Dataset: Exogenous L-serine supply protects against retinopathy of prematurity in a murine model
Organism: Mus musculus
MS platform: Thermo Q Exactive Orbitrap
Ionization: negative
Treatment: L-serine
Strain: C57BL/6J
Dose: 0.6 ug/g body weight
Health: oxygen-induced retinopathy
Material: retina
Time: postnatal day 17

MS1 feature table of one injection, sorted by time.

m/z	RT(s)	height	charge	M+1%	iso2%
117.0179	662	2.1e6	1	3	1
85.0282	662	2.1e5	-	-	-
73.0282	662	2.1e5	1	2	-
133.0127	664	1.7e5	1	4	-
195.9907	665	1.6e5	-	-	-
152.0008	665	1.1e5	-	-	-
135.0284	666	1.6e6	1	3	1
207.0132	666	2.4e5	1	5	1
152.9848	666	1.3e5	-	-	-
110.9839	670	2.3e5	-	-	-
78.9577	672	3.4e5	-	-	-
123.9798	672	1.8e5	-	-	-
124.0305	673	6.5e5	-	-	-
123.9818	673	2.7e5	-	-	-
123.9814	676	9.8e5	-	-	-
146.0443	679	2.6e7	1	5	1
102.0546	679	2.6e6	1	3	-
123.9805	679	1.5e6	-	-	-
500.0533	679	2.7e5	1	16	-
128.0337	681	2.9e6	1	4	-
251.0165	681	8.2e5	1	4	-
125.0029	681	4.5e5	-	-	-
106.9795	681	2.9e5	-	-	-
146.0759	681	1.9e5	-	-	-
152.0581	681	1.3e5	-	-	-
127.0050	681	1.2e5	-	-	-
876.0903	681	1.2e5	-	-	-
124.0304	682	1.4e6	1	2	5
81.9518	682	2.9e5	-	-	-
296.0197	682	1.7e5	-	-	-
613.1383	682	1.5e5	-	-	-
79.9560	684	7.4e6	-	-	-
171.0049	684	6.2e5	-	-	-
147.0414	684	1.6e5	-	-	-
543.0399	684	1.1e5	-	-	-
124.0057	685	1.7e8	1	0	5
249.0207	685	1.0e7	1	4	1
132.0287	685	6.5e6	1	4	1
125.0091	685	3.3e6	-	-	-
499.0501	685	3.3e6	-	-	-
